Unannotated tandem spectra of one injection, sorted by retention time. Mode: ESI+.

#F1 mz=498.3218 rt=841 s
{"masses": [121.0647,133.0876,158.9631,166.0862,175.0905,188.1028,195.1235,210.1165,221.1395,226.9513,227.1281,233.1896,235.1241,254.1448,271.1229,277.2197,315.1764,326.2032,342.1900,350.9253,359.2549,361.2351,423.2188,427.2960,430.7678,431.2586,433.2350,434.2671,444.2318,451.2363,487.3312,489.3065,489.8087,494.3096,495.3222,496.3232],
 "heights": [0.019,0.061,0.023,0.019,0.021,0.024,0.015,0.035,0.015,0.046,0.019,0.019,0.016,0.032,0.015,0.019,0.019,0.015,0.019,0.015,0.015,0.015,0.016,0.016,0.035,0.017,0.025,0.020,0.018,0.017,0.020,0.023,0.027,0.064,1.000,0.230]}

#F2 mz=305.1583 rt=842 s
{"masses": [80.9454,91.0519,159.9705,222.9537,225.1192,235.0569,245.0748,303.1425,305.1571],
 "heights": [0.030,0.039,0.029,0.026,0.022,0.023,0.023,0.137,1.000]}

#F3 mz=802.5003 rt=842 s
{"masses": [117.0884,133.0844,185.0783,199.0910,215.0872,233.1866,259.1162,262.1038,271.1648,287.1486,375.1955,391.2003,419.2265,463.2515,551.3034,567.3011,669.4205,729.3917,781.5414,798.5489,799.5449,800.4703,802.5007],
 "heights": [0.016,0.017,0.017,0.026,0.020,0.026,0.025,0.017,0.018,0.028,0.042,0.029,0.018,0.034,0.016,0.018,0.099,0.018,0.019,0.104,0.040,0.023,1.000]}

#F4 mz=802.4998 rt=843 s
{"masses": [155.0660,188.0657,199.0919,215.0868,216.0941,227.1285,234.1934,243.1177,246.1059,287.1494,303.1440,375.2034,419.2322,463.2484,523.2801,551.3080,567.2972,669.4190,670.4206,729.4041,743.4188,798.5470,799.4772,799.5546,800.5729,802.4996],
 "heights": [0.020,0.021,0.055,0.017,0.015,0.031,0.026,0.016,0.015,0.033,0.017,0.037,0.028,0.025,0.025,0.035,0.020,0.123,0.019,0.038,0.019,0.115,0.023,0.041,0.017,1.000]}

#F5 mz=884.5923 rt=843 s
{"masses": [89.0556,93.0661,121.0610,131.0686,133.0844,139.0775,158.9576,165.0866,177.1116,204.9844,216.9242,221.1275,233.1889,234.1946,277.2156,278.2218,311.2824,353.2227,371.2274,479.2448,551.3080,565.6534,582.3593,625.3989,669.4141,713.4437,714.4495,715.4510,757.4712,758.4857,832.4661,867.5626,868.5602,881.6102,883.0275,884.5913],
 "heights": [0.067,0.027,0.043,0.025,0.114,0.020,0.020,0.018,0.029,0.020,0.016,0.032,0.110,0.033,0.051,0.016,0.037,0.020,0.018,0.030,0.016,0.021,0.018,0.034,0.017,0.292,0.144,0.021,0.061,0.030,0.019,0.124,0.047,0.018,0.018,1.000]}

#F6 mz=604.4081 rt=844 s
{"masses": [87.0317,89.0538,121.0630,131.0633,163.0015,169.9857,177.1036,190.8981,194.1282,194.9996,200.2155,205.1079,206.8922,226.9535,265.9991,272.8914,277.2172,292.9847,435.2560,437.2281,479.7181,489.7788,491.2945,500.2957,501.2950,522.8188,530.3555,537.3381,538.3422,544.3309,558.3625,559.3787,567.3344,591.3489,601.3243,604.4081],
 "heights": [0.046,0.048,0.048,0.048,0.044,0.048,0.083,0.044,0.074,0.046,0.060,0.080,0.042,0.046,0.057,0.055,0.124,0.044,0.044,0.050,0.074,0.044,0.057,0.081,0.065,0.051,0.050,0.350,0.083,0.055,0.048,0.071,0.085,0.110,0.071,1.000]}

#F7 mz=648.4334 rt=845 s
{"masses": [89.0541,99.0773,115.0728,133.0848,144.0729,166.0976,175.1314,177.1250,192.1130,233.1855,234.1987,249.1439,277.2115,278.2402,297.1474,327.2040,340.8909,342.8757,397.2452,403.2528,409.2629,478.7915,487.3167,496.2636,567.1155,581.3630,582.3768,583.4012,603.4135,606.9748,631.3945,642.4130,644.3639,645.2761,645.3731,648.4370],
 "heights": [0.079,0.059,0.120,0.170,0.061,0.086,0.061,0.084,0.108,0.130,0.074,0.064,0.088,0.081,0.061,0.061,0.076,0.076,0.061,0.091,0.064,0.098,0.069,0.086,0.066,0.342,0.376,0.096,0.098,0.069,0.142,0.071,0.064,0.096,0.128,1.000]}

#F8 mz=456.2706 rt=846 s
{"masses": [80.9465,135.0804,150.9950,155.0797,184.9382,224.8785,226.1083,232.1247,233.2071,246.1080,255.1433,288.9463,315.1804,343.7658,361.2271,388.3336,392.0313,393.2072,400.7427,445.2652,446.2243,451.2360,453.2070,453.2898,454.2097,456.2741],
 "heights": [0.065,0.075,0.050,0.075,0.062,0.050,0.052,0.082,0.050,0.097,0.052,0.057,0.055,0.042,0.045,0.042,0.042,0.072,0.057,0.077,0.099,0.040,0.055,0.109,0.055,1.000]}

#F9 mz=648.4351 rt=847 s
{"masses": [129.9846,133.0835,147.0780,161.0780,177.1164,199.1239,200.8385,226.9494,233.1782,273.1920,274.8777,277.2167,277.2481,278.2233,287.2028,447.2780,478.2852,480.2939,513.3061,520.4213,522.8192,533.0120,566.3392,581.3676,582.2902,582.3712,583.3879,588.3547,603.4104,620.4357,625.4062,644.3687,645.3727,645.5070,646.4004,648.4326],
 "heights": [0.030,0.084,0.058,0.064,0.043,0.034,0.029,0.039,0.039,0.033,0.034,0.228,0.031,0.030,0.038,0.031,0.045,0.035,0.032,0.034,0.035,0.045,0.047,0.339,0.032,0.109,0.038,0.054,0.070,0.032,0.033,0.047,0.082,0.042,0.031,1.000]}

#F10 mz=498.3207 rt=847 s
{"masses": [87.0405,89.0649,90.0615,91.0711,121.0632,133.0841,158.9622,165.0849,166.0887,171.0665,177.1107,188.0980,188.1153,226.9558,276.1507,278.2099,304.6840,321.2436,357.1492,366.9810,370.7293,382.1968,387.2495,431.2777,433.2379,433.6671,433.7511,487.8119,488.8706,489.3043,489.8341,494.3166,495.2526,495.3207,496.3230,498.3147],
 "heights": [0.017,0.017,0.017,0.018,0.056,0.067,0.025,0.021,0.018,0.017,0.025,0.021,0.018,0.051,0.032,0.025,0.022,0.033,0.018,0.019,0.020,0.017,0.021,0.025,0.040,0.018,0.052,0.018,0.021,0.027,0.028,0.065,0.060,1.000,0.300,0.034]}

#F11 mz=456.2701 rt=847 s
{"masses": [89.0562,103.0694,129.9898,147.0441,155.0611,165.0934,171.0584,177.1081,190.8988,218.9144,233.1922,275.1109,277.2180,287.1372,289.1796,305.1581,328.0031,330.1752,347.1683,349.1902,388.9705,389.2185,390.2278,405.2704,407.1962,437.2385,445.2812,451.2082,453.2023,453.3064,453.5089,453.8004,454.2887,456.2702],
 "heights": [0.077,0.037,0.043,0.034,0.039,0.039,0.032,0.099,0.031,0.036,0.121,0.034,0.070,0.036,0.031,0.046,0.039,0.032,0.046,0.036,0.041,0.072,0.031,0.034,0.036,0.039,0.092,0.036,0.060,0.063,0.046,0.036,0.082,1.000]}

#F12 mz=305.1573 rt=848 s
{"masses": [80.9427,91.0475,129.9845,184.8898,288.2348,303.1409,305.1586],
 "heights": [0.030,0.018,0.014,0.027,0.013,0.168,1.000]}

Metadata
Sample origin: Citrus sinensis
Instrument: maXis 4G
Material: leaf
Extract: ethanol (100%)
Study: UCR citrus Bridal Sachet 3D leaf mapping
